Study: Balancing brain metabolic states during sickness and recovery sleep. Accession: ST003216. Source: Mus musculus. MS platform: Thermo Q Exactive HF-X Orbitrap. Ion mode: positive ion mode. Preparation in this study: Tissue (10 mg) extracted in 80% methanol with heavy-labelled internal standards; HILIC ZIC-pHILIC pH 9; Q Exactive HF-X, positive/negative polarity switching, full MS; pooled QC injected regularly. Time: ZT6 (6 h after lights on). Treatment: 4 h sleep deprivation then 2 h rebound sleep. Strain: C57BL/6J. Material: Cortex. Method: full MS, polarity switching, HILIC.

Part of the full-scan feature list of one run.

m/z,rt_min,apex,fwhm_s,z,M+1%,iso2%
326.0215,9.24,2.8e6,8,-,-,-
206.0552,9.24,1.3e6,10,-,-,-
389.9930,9.24,5.7e5,4,-,-,-
470.1431,9.24,4.9e5,9,-,-,-
245.1130,9.24,4.3e5,11,-,-,-
427.1051,9.24,4.0e5,4,-,-,-
395.1606,9.26,1.1e6,9,-,-,-
184.8014,9.26,6.7e5,10,-,-,-
156.0418,9.26,5.7e5,8,-,-,-
222.0289,9.26,5.3e5,9,-,-,-
180.0686,9.27,5.5e6,4,-,-,-
124.9998,9.27,3.7e6,7,-,-,-
74.0236,9.27,2.8e6,4,-,-,-
185.0703,9.27,2.7e6,10,-,-,-
279.1183,9.27,2.6e6,9,-,-,-
134.0551,9.27,6.2e5,12,-,-,-
149.1172,9.27,5.1e5,14,-,-,-
136.1050,9.27,3.6e5,10,-,-,-
148.0967,9.27,3.6e5,10,-,-,-
146.9803,9.27,3.6e5,7,-,-,-
166.0263,9.27,2.9e5,4,-,-,-
176.0505,9.29,4.7e6,7,1,17,-
176.0734,9.29,4.0e6,11,1,9,-
86.0963,9.29,2.3e6,10,-,-,-
176.0489,9.29,2.2e6,7,-,-,-
423.0741,9.29,9.7e5,7,-,-,-
123.1167,9.29,6.1e5,14,-,-,-
345.0715,9.29,4.9e5,8,-,-,-
172.1161,9.29,4.3e5,47,-,-,-
263.0499,9.29,3.6e5,27,-,-,-
76.0392,9.31,4.1e6,3,-,-,-
184.0924,9.31,2.8e6,17,-,-,-
399.1287,9.31,2.2e6,7,-,-,-
198.0523,9.31,1.5e6,4,-,-,-
98.0600,9.31,1.5e6,7,-,-,-
176.0626,9.31,1.3e6,8,-,-,-
358.0114,9.31,7.3e5,7,-,-,-
242.0593,9.31,6.9e5,7,-,-,-
99.0073,9.31,6.1e5,6,-,-,-
476.1605,9.31,5.8e5,15,-,-,-
314.1465,9.31,5.4e5,12,-,-,-
157.0608,9.31,5.3e5,11,-,-,-
280.1623,9.31,4.8e5,7,-,-,-
323.1081,9.31,4.2e5,7,-,-,-
195.1225,9.31,3.8e5,11,-,-,-
351.1030,9.33,2.9e6,8,-,-,-
138.0582,9.33,2.4e6,9,-,-,-
455.0641,9.33,1.7e6,7,-,-,-
184.0798,9.33,1.7e6,13,-,-,-
439.1045,9.33,1.3e6,8,-,-,-
158.0409,9.33,1.3e6,9,-,-,-
135.0417,9.33,1.3e6,10,-,-,-
158.0486,9.33,1.2e6,9,-,-,-
158.0606,9.33,1.2e6,10,-,-,-
184.0659,9.33,1.1e6,16,-,-,-
158.0482,9.33,1.0e6,8,-,-,-
193.0820,9.33,9.0e5,9,-,-,-
345.1055,9.33,7.0e5,8,-,-,-
158.0296,9.33,6.5e5,8,-,-,-
429.0882,9.33,4.2e5,29,-,-,-
415.9722,9.33,4.1e5,10,-,-,-
108.0541,9.33,4.0e5,10,-,-,-
384.0076,9.33,3.8e5,7,-,-,-
119.0855,9.33,3.3e5,18,-,-,-
431.1185,9.35,5.0e6,7,1,12,-
98.0236,9.35,4.3e6,9,-,-,-
251.0871,9.35,3.3e6,9,-,-,-
238.0449,9.35,3.1e6,11,-,-,-
162.0582,9.35,1.3e6,11,-,-,-
158.0284,9.35,1.2e6,9,-,-,-
516.4254,9.35,8.6e5,54,-,-,-
294.0401,9.35,6.9e5,7,-,-,-
285.1048,9.35,6.8e5,8,-,-,-
79.0211,9.35,6.6e5,17,-,-,-
169.1222,9.35,5.8e5,11,-,-,-
427.1506,9.35,5.5e5,9,-,-,-
111.0553,9.35,4.9e5,10,-,-,-
106.0408,9.35,4.9e5,9,-,-,-
158.0513,9.35,4.7e5,6,-,-,-
284.2945,9.35,3.4e5,20,-,-,-
77.2718,9.35,2.7e5,7,-,-,-
70.0287,9.37,3.1e6,9,-,-,-
83.0603,9.37,1.8e6,17,-,-,-
143.1066,9.37,9.5e5,136,-,-,-
320.0366,9.37,7.1e5,9,-,-,-
254.0188,9.37,6.7e5,9,-,-,-
453.1006,9.37,6.5e5,8,-,-,-
175.3781,9.37,4.8e5,8,-,-,-
176.7366,9.37,4.7e5,12,-,-,-
365.0121,9.37,4.7e5,9,-,-,-
487.0380,9.37,3.8e5,7,-,-,-
91.0494,9.37,3.7e5,10,-,-,-
176.0589,9.39,4.9e6,10,-,-,-
214.0111,9.39,2.1e6,10,-,-,-
275.0523,9.39,9.2e5,11,-,-,-
92.0464,9.39,6.9e5,8,-,-,-
210.0874,9.39,6.9e5,9,-,-,-
175.0714,9.39,6.9e5,9,-,-,-
314.1031,9.39,6.8e5,7,-,-,-
405.0201,9.39,6.2e5,8,-,-,-
181.1084,9.39,5.9e5,4,-,-,-
185.0743,9.39,3.8e5,4,-,-,-
107.0468,9.39,3.4e5,9,-,-,-
391.2837,9.39,3.3e5,88,-,-,-
254.0909,9.39,3.1e5,6,-,-,-
196.0803,9.39,2.9e5,30,-,-,-
373.0851,9.40,1.1e6,10,-,-,-
79.0430,9.40,1.1e6,8,-,-,-
323.0018,9.40,8.4e5,10,-,-,-
176.0702,9.40,7.3e5,9,-,-,-
309.1288,9.40,5.8e5,7,-,-,-
310.0083,9.40,5.5e5,13,-,-,-
267.0821,9.40,4.3e5,7,-,-,-
230.9910,9.40,3.8e5,10,-,-,-
313.1755,9.40,2.9e5,9,-,-,-
252.1076,9.42,9.4e5,7,-,-,-
150.0761,9.42,5.9e5,7,-,-,-
212.0885,9.42,4.7e5,6,-,-,-
228.1106,9.42,4.6e5,7,-,-,-
212.0221,9.42,4.0e5,3,-,-,-
340.0276,9.42,3.7e5,30,-,-,-
264.0473,9.42,3.0e5,16,-,-,-
134.0810,9.44,2.9e5,11,-,-,-
194.0845,9.46,5.7e6,29,-,-,-
134.0332,9.46,6.1e5,8,-,-,-
271.1033,9.46,5.0e5,20,-,-,-
104.1069,9.46,3.1e5,13,-,-,-
95.0855,9.46,2.4e5,83,-,-,-
171.1127,9.48,4.5e6,80,-,-,-
384.1145,9.48,2.3e6,8,1,16,-
159.0763,9.48,2.0e6,3,-,-,-
306.0581,9.48,1.9e6,7,-,-,-
212.0890,9.48,7.6e5,17,-,-,-
325.1061,9.48,6.2e5,8,-,-,-
335.0634,9.48,6.0e5,7,-,-,-
330.0726,9.48,4.7e5,18,-,-,-
252.0725,9.48,3.4e5,6,-,-,-
89.0596,9.48,3.0e5,82,-,-,-
195.0028,9.50,1.4e6,9,-,-,-
164.0916,9.50,1.1e6,9,-,-,-
249.0633,9.50,8.8e5,13,-,-,-
302.0631,9.50,8.5e5,8,-,-,-
355.2837,9.50,4.8e5,52,-,-,-
176.9614,9.50,4.5e5,12,-,-,-
482.1974,9.50,4.0e5,9,-,-,-
165.1134,9.50,3.2e5,54,-,-,-
116.1433,9.50,2.8e5,25,-,-,-
98.9841,9.52,5.1e6,18,-,-,-
231.0974,9.52,1.5e6,10,-,-,-
140.0107,9.52,8.8e5,18,-,-,-
250.9979,9.52,6.6e5,7,-,-,-
284.0526,9.52,6.5e5,8,-,-,-
190.0475,9.52,6.0e5,9,-,-,-
458.0800,9.52,5.6e5,8,-,-,-
345.0343,9.52,4.6e5,4,-,-,-
304.2478,9.52,2.8e5,89,-,-,-
212.1036,9.52,2.4e5,9,-,-,-
97.0283,9.55,2.1e6,6,-,-,-
497.0561,9.55,6.0e5,7,-,-,-
378.0708,9.55,5.9e5,9,-,-,-
338.3412,9.55,5.5e5,125,-,-,-
263.0871,9.55,3.4e5,8,-,-,-
519.0379,9.55,2.9e5,6,-,-,-
177.1000,9.55,2.6e5,8,-,-,-
122.0811,9.57,3.5e6,20,-,-,-
245.0608,9.57,3.2e6,8,2,16,-
205.0818,9.57,1.3e6,9,-,-,-
113.0709,9.57,1.3e6,8,-,-,-
649.0779,9.57,7.5e5,7,1,26,-
511.0962,9.57,5.0e5,9,-,-,-
264.0393,9.57,2.8e5,8,-,-,-
549.0811,9.57,2.6e5,5,-,-,-
347.0246,9.59,1.5e6,9,1,11,-
102.1277,9.59,1.3e6,101,-,-,-
144.9821,9.59,8.2e5,92,-,-,-
342.0694,9.59,6.1e5,8,-,-,-
365.1050,9.59,4.0e5,18,-,-,-
403.0201,9.59,3.2e5,8,-,-,-
501.0061,9.59,3.1e5,9,-,-,-
671.0602,9.59,2.7e5,6,-,-,-
259.0922,9.59,2.7e5,9,-,-,-
217.1069,9.61,2.9e6,729,-,-,-
125.0709,9.61,1.9e6,64,-,-,-
190.1073,9.61,1.3e6,224,1,14,-
336.1396,9.61,1.3e6,9,1,13,-
106.0862,9.61,6.8e5,17,-,-,-
345.0712,9.61,6.7e5,15,1,22,-
234.0769,9.61,6.2e5,21,-,-,-
360.1495,9.61,5.6e5,19,-,-,-
170.0923,9.61,4.5e5,35,-,-,-
198.9531,9.61,3.7e5,18,-,-,-
358.1215,9.61,2.6e5,9,-,-,-
128.1069,9.63,3.8e6,5,-,-,-
118.0791,9.63,3.0e6,37,-,-,-
218.1135,9.63,5.8e5,8,-,-,-
315.1580,9.63,2.8e5,23,-,-,-
147.1128,9.63,2.5e5,20,-,-,-
121.0683,9.65,2.4e6,5,-,-,-
582.0603,9.65,8.2e5,7,-,-,-
165.0907,9.65,3.8e5,5,-,-,-
156.0799,9.65,3.1e5,11,-,-,-
156.0606,9.65,2.7e5,10,-,-,-
122.0811,9.67,3.1e6,10,-,-,-
171.0052,9.67,2.1e6,8,-,-,-
188.0318,9.67,1.2e6,7,-,-,-
164.0846,9.67,8.8e5,37,-,-,-
260.0527,9.67,5.3e5,8,-,-,-
248.9824,9.67,4.3e5,7,-,-,-
263.1112,9.67,4.3e5,6,-,-,-
192.9872,9.67,4.2e5,7,-,-,-
223.1188,9.69,3.6e6,8,1,12,-
185.0769,9.69,3.2e6,11,-,-,-
224.1028,9.69,1.6e6,9,1,14,-
191.0661,9.69,1.2e6,8,-,-,-
212.0897,9.69,7.0e5,21,-,-,-
242.1265,9.69,6.5e5,9,-,-,-
95.0603,9.69,5.1e5,12,-,-,-
93.0447,9.69,4.2e5,9,-,-,-
176.0664,9.69,3.8e5,8,-,-,-
255.0641,9.69,3.0e5,10,-,-,-
452.2166,9.69,3.0e5,9,-,-,-
179.1291,9.69,2.5e5,9,-,-,-
124.0869,9.70,3.1e6,18,-,-,-
112.5551,9.70,9.2e5,9,-,-,-
630.0701,9.70,6.1e5,9,1,30,-
207.1240,9.70,5.5e5,82,-,-,-
157.0738,9.70,4.9e5,9,-,-,-
212.1213,9.70,4.0e5,9,-,-,-
848.2098,9.70,3.9e5,7,-,-,-
270.1003,9.70,3.2e5,9,-,-,-
771.1138,9.70,3.0e5,6,-,-,-
426.9908,9.70,2.7e5,8,-,-,-
194.0845,9.72,5.5e6,33,-,-,-
148.0604,9.72,3.8e6,8,-,-,-
138.0549,9.72,2.3e6,9,1,7,-
262.1030,9.72,9.8e5,19,-,-,-
96.0444,9.72,4.5e5,8,-,-,-
241.0986,9.72,2.8e5,9,-,-,-
608.0880,9.74,4.8e6,9,1,18,5
249.0451,9.74,4.2e6,9,-,-,-
277.1391,9.74,3.4e6,9,1,11,-
204.0866,9.74,2.9e6,9,1,9,-
186.0758,9.74,1.7e6,9,-,-,-
144.0655,9.74,9.9e5,10,-,-,-
234.0249,9.74,8.4e5,7,-,-,-
819.1236,9.74,7.1e5,7,1,22,-
213.0399,9.74,6.6e5,9,-,-,-
625.1144,9.74,5.9e5,8,-,-,-
405.0088,9.74,5.2e5,9,-,-,-
126.0549,9.74,4.7e5,25,-,-,-
216.0141,9.74,4.0e5,8,-,-,-
616.0440,9.74,3.7e5,6,-,-,-
445.0601,9.74,3.4e5,5,-,-,-
168.0655,9.74,2.7e5,14,-,-,-
388.0065,9.74,2.5e5,7,-,-,-
136.0617,9.76,3.2e6,6,1,6,-
290.0200,9.76,2.0e6,9,-,-,-
423.1303,9.76,1.3e6,7,1,8,-
483.0449,9.76,5.2e5,6,-,-,-
148.0716,9.76,4.6e5,9,-,-,-
251.0409,9.76,4.1e5,9,-,-,-
195.0165,9.76,3.6e5,8,-,-,-
239.0313,9.76,3.2e5,7,-,-,-
634.1138,9.76,2.8e5,4,-,-,-
639.0716,9.78,5.1e6,6,1,18,4
213.0947,9.78,5.7e5,75,-,-,-
282.1179,9.78,4.3e5,12,-,-,-
119.0895,9.78,3.6e5,86,-,-,-
850.1069,9.78,3.1e5,4,-,-,-
663.0172,9.78,2.7e5,6,-,-,-
661.0536,9.78,2.5e5,6,-,-,-
447.1161,9.78,2.4e5,69,-,-,-
194.0324,9.78,2.4e5,7,-,-,-
324.0587,9.80,1.1e6,9,1,11,-
112.0505,9.80,9.7e5,9,-,-,-
384.1495,9.80,9.7e5,9,1,19,-
615.1538,9.80,8.5e5,8,1,28,-
215.1024,9.80,8.4e5,8,-,-,-
428.0177,9.80,7.2e5,4,-,-,-
603.9998,9.80,4.4e5,8,-,-,-
465.9921,9.80,3.1e5,8,-,-,-
428.1096,9.80,2.9e5,11,-,-,-
198.0760,9.80,2.7e5,9,-,-,-
464.1426,9.80,2.5e5,81,-,-,-
855.0648,9.82,5.3e6,8,1,25,7
450.0179,9.82,1.7e6,10,1,13,-
506.0135,9.82,1.4e6,8,1,14,-
235.0922,9.82,7.4e5,11,-,-,-
560.0896,9.82,6.8e5,7,-,-,-
639.1236,9.82,6.0e5,15,-,-,-
241.0486,9.82,4.4e5,8,-,-,-
240.1421,9.82,4.0e5,99,-,-,-
131.1178,9.82,3.5e5,68,-,-,-
136.0617,9.84,3.8e6,25,1,5,-
107.0074,9.84,1.0e6,9,-,-,-
107.0086,9.84,7.7e5,9,-,-,-
175.0825,9.84,7.4e5,8,-,-,-
212.0695,9.84,6.5e5,28,-,-,-
491.0319,9.84,2.8e5,10,-,-,-
776.0824,9.85,1.3e6,7,1,24,-
353.0616,9.85,1.2e6,7,-,-,-
74.0600,9.85,4.6e5,87,-,-,-
137.0457,9.87,5.3e6,9,1,5,-
611.0112,9.87,5.2e5,6,-,-,-
428.0498,9.87,4.7e5,10,-,-,-
212.1029,9.87,3.7e5,8,-,-,-
591.0369,9.87,3.6e5,4,-,-,-
428.0585,9.87,2.7e5,9,-,-,-
231.0262,9.87,2.5e5,11,-,-,-
490.0728,9.89,3.5e6,7,1,13,-
710.0738,9.89,1.9e6,6,1,14,-
250.0931,9.89,1.3e6,8,1,9,-
298.0963,9.89,6.9e5,9,-,-,-
212.1192,9.89,5.9e5,6,-,-,-
271.1050,9.89,5.0e5,9,-,-,-
488.3939,9.89,4.4e5,113,-,-,-
122.0811,9.91,3.4e6,12,-,-,-
128.1069,9.91,3.2e6,18,-,-,-
220.0035,9.91,1.2e6,7,-,-,-
343.0117,9.91,1.0e6,6,-,-,-
851.0928,9.91,6.7e5,6,-,-,-
466.0200,9.91,5.8e5,6,-,-,-
631.0918,9.91,4.1e5,7,-,-,-
278.1245,9.91,4.0e5,8,-,-,-
186.0776,9.91,2.5e5,9,-,-,-
143.0296,9.93,1.5e6,11,-,-,-
353.1137,9.93,1.4e6,7,-,-,-
212.0892,9.93,7.8e5,30,-,-,-
214.0990,9.93,7.5e5,61,-,-,-
265.1767,9.93,4.8e5,55,-,-,-
142.0134,9.93,4.6e5,7,-,-,-
168.0688,9.93,3.4e5,38,-,-,-
180.0865,9.93,3.2e5,10,-,-,-
148.0967,9.93,2.9e5,83,-,-,-
424.0640,9.95,5.0e6,7,1,7,-
565.0829,9.95,1.3e6,6,-,-,-
247.1286,9.95,8.6e5,8,-,-,-
305.0270,9.95,7.1e5,8,-,-,-
706.1015,9.95,3.6e5,4,-,-,-
600.0281,9.95,3.5e5,7,-,-,-
663.0602,9.95,2.7e5,4,-,-,-
422.9780,9.97,6.7e5,7,-,-,-
589.0287,9.97,6.5e5,6,-,-,-
459.0087,9.97,6.0e5,9,-,-,-
299.9695,9.97,4.0e5,8,-,-,-
687.0052,9.97,3.7e5,7,-,-,-
221.0767,9.97,3.6e5,15,-,-,-
448.0096,9.97,2.8e5,6,-,-,-
143.0233,9.97,2.5e5,11,-,-,-
545.9864,9.99,1.7e6,7,-,-,-
164.0082,9.99,1.5e6,15,-,-,-
643.9629,9.99,2.8e5,6,-,-,-
98.9841,10.00,5.4e6,3,-,-,-
502.9443,10.00,3.1e6,6,1,6,-
142.0297,10.00,5.1e5,9,-,-,-
482.9545,10.00,2.8e5,9,-,-,-
486.9844,10.00,2.7e5,4,-,-,-
459.9020,10.02,5.1e6,8,1,4,-
317.9899,10.02,1.2e6,13,-,-,-
379.9357,10.02,6.8e5,16,-,-,-
443.9425,10.02,5.5e5,9,-,-,-
465.0776,10.02,4.9e5,8,-,-,-
196.9610,10.04,4.8e6,4,-,-,-
324.0587,10.04,3.7e6,8,1,10,-
140.0107,10.04,2.7e6,9,-,-,-
193.9977,10.04,2.1e6,7,-,-,-
335.0732,10.04,9.6e5,9,1,9,-
181.0706,10.04,4.7e5,8,-,-,-
248.0874,10.04,4.5e5,11,-,-,-
481.8841,10.04,3.7e5,10,-,-,-
240.0031,10.04,3.1e5,7,-,-,-
679.8016,10.04,2.6e5,7,-,-,-
399.9039,10.04,2.5e5,8,-,-,-
636.7592,10.04,2.5e5,7,-,-,-
416.8599,10.06,4.9e6,9,1,4,3
81.0335,10.06,1.2e6,7,-,-,-
116.0107,10.06,1.2e6,9,-,-,-
97.0284,10.06,7.7e5,10,-,-,-
127.0389,10.06,4.9e5,10,-,-,-
514.8370,10.06,3.4e5,9,-,-,-
439.9122,10.06,3.3e5,13,-,-,-
400.9695,10.06,2.9e5,9,-,-,-
338.0759,10.08,3.2e6,8,1,8,-
400.9001,10.08,8.2e5,8,-,-,-
274.9477,10.08,7.1e5,11,-,-,-
120.9661,10.08,3.5e5,13,-,-,-
147.0763,10.10,4.1e6,28,-,-,-
135.1015,10.10,3.0e6,89,-,-,-
433.8865,10.10,3.4e5,10,-,-,-
599.8349,10.10,3.3e5,12,-,-,-
203.0525,10.12,4.7e6,10,1,4,-
336.8936,10.12,2.2e6,12,-,-,-
438.8418,10.12,5.1e5,11,-,-,-
494.8468,10.12,3.9e5,10,-,-,-
654.7695,10.12,3.4e5,10,-,-,-
262.1394,10.12,2.4e5,15,-,-,-
109.0284,10.13,1.9e6,9,-,-,-
212.0983,10.13,1.6e6,6,-,-,-
437.1330,10.13,1.1e6,9,1,16,-
256.9274,10.13,1.0e6,20,-,-,-
